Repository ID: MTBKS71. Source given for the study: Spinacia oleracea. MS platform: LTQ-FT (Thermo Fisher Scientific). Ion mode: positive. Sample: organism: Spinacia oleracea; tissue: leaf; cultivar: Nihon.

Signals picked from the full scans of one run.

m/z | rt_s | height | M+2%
309.998 | 2640 | 2.0e4 | -
614.306 | 2640 | 1.4e4 | -
552.876 | 2640 | 1.1e4 | -
691.055 | 2644 | 1.5e4 | -
502.589 | 2644 | 9.6e3 | -
614.264 | 2646 | 1.5e4 | -
691.044 | 2646 | 1.4e4 | -
552.845 | 2646 | 1.3e4 | -
425.266 | 2646 | 8.6e3 | -
1105.659 | 2646 | 8.3e3 | -
541.616 | 2648 | 8.0e3 | -
236.184 | 2650 | 2.4e4 | -
350.117 | 2650 | 2.1e4 | -
691.068 | 2652 | 1.6e4 | -
551.353 | 2652 | 1.4e4 | -
789.780 | 2652 | 1.1e4 | -
425.279 | 2652 | 1.0e4 | -
502.601 | 2652 | 9.4e3 | -
394.902 | 2652 | 9.4e3 | -
552.858 | 2654 | 1.3e4 | -
460.718 | 2654 | 9.4e3 | -
552.849 | 2656 | 1.2e4 | -
425.284 | 2657 | 9.7e3 | -
308.001 | 2663 | 2.2e4 | -
552.876 | 2663 | 1.6e4 | -
394.912 | 2663 | 1.2e4 | -
921.436 | 2663 | 1.1e4 | -
460.730 | 2663 | 1.0e4 | -
691.084 | 2665 | 1.9e4 | -
614.302 | 2665 | 1.8e4 | -
1322.831 | 2665 | 1.0e4 | -
1382.125 | 2665 | 1.0e4 | -
551.854 | 2665 | 9.9e3 | -
789.814 | 2667 | 1.5e4 | -
1105.714 | 2667 | 1.0e4 | -
714.531 | 2671 | 1.4e4 | -
552.846 | 2671 | 1.2e4 | -
614.272 | 2673 | 1.5e4 | -
394.894 | 2673 | 1.0e4 | -
425.269 | 2673 | 9.5e3 | -
502.588 | 2673 | 9.3e3 | -
460.707 | 2673 | 8.1e3 | -
236.185 | 2675 | 2.1e4 | -
552.883 | 2675 | 1.4e4 | -
394.918 | 2675 | 1.1e4 | -
502.620 | 2675 | 1.1e4 | -
425.295 | 2675 | 1.0e4 | -
447.251 | 2675 | 1.0e4 | -
691.095 | 2677 | 1.7e4 | -
696.543 | 2677 | 1.0e4 | -
921.453 | 2677 | 9.3e3 | -
614.307 | 2685 | 1.2e4 | -
541.282 | 2689 | 2.5e4 | -
691.051 | 2689 | 1.5e4 | -
789.769 | 2689 | 1.2e4 | -
552.844 | 2689 | 1.1e4 | -
1105.650 | 2689 | 9.2e3 | -
765.536 | 2691 | 1.1e4 | -
308.001 | 2693 | 1.8e4 | -
551.353 | 2693 | 1.1e4 | -
541.616 | 2693 | 9.1e3 | -
747.507 | 2695 | 2.8e4 | -
729.496 | 2695 | 2.0e4 | -
614.261 | 2695 | 1.5e4 | -
394.887 | 2695 | 9.1e3 | -
425.289 | 2697 | 9.7e3 | -
691.081 | 2699 | 1.8e4 | -
614.296 | 2699 | 1.7e4 | -
552.870 | 2699 | 1.5e4 | -
789.805 | 2699 | 1.4e4 | -
502.608 | 2699 | 1.2e4 | -
394.913 | 2699 | 1.1e4 | -
921.433 | 2699 | 9.5e3 | -
789.788 | 2701 | 1.5e4 | -
748.510 | 2701 | 1.4e4 | -
502.599 | 2701 | 1.2e4 | -
460.717 | 2701 | 9.9e3 | -
764.533 | 2703 | 2.3e4 | -
638.441 | 2707 | 1.5e4 | -
546.320 | 2707 | 1.0e4 | -
730.499 | 2707 | 8.9e3 | -
812.420 | 2707 | 8.5e3 | -
541.283 | 2709 | 2.3e4 | -
308.001 | 2709 | 2.2e4 | -
236.184 | 2713 | 2.3e4 | -
691.041 | 2713 | 1.7e4 | -
614.257 | 2713 | 1.5e4 | -
552.834 | 2713 | 1.2e4 | -
394.883 | 2713 | 8.7e3 | -
614.270 | 2714 | 1.5e4 | -
552.843 | 2714 | 1.2e4 | -
425.267 | 2714 | 8.9e3 | -
921.393 | 2716 | 9.3e3 | -
350.118 | 2718 | 2.1e4 | -
736.493 | 2718 | 1.9e4 | -
812.421 | 2718 | 8.8e3 | -
552.847 | 2722 | 1.4e4 | -
502.588 | 2722 | 1.0e4 | -
1382.071 | 2724 | 1.1e4 | -
1105.671 | 2724 | 1.1e4 | -
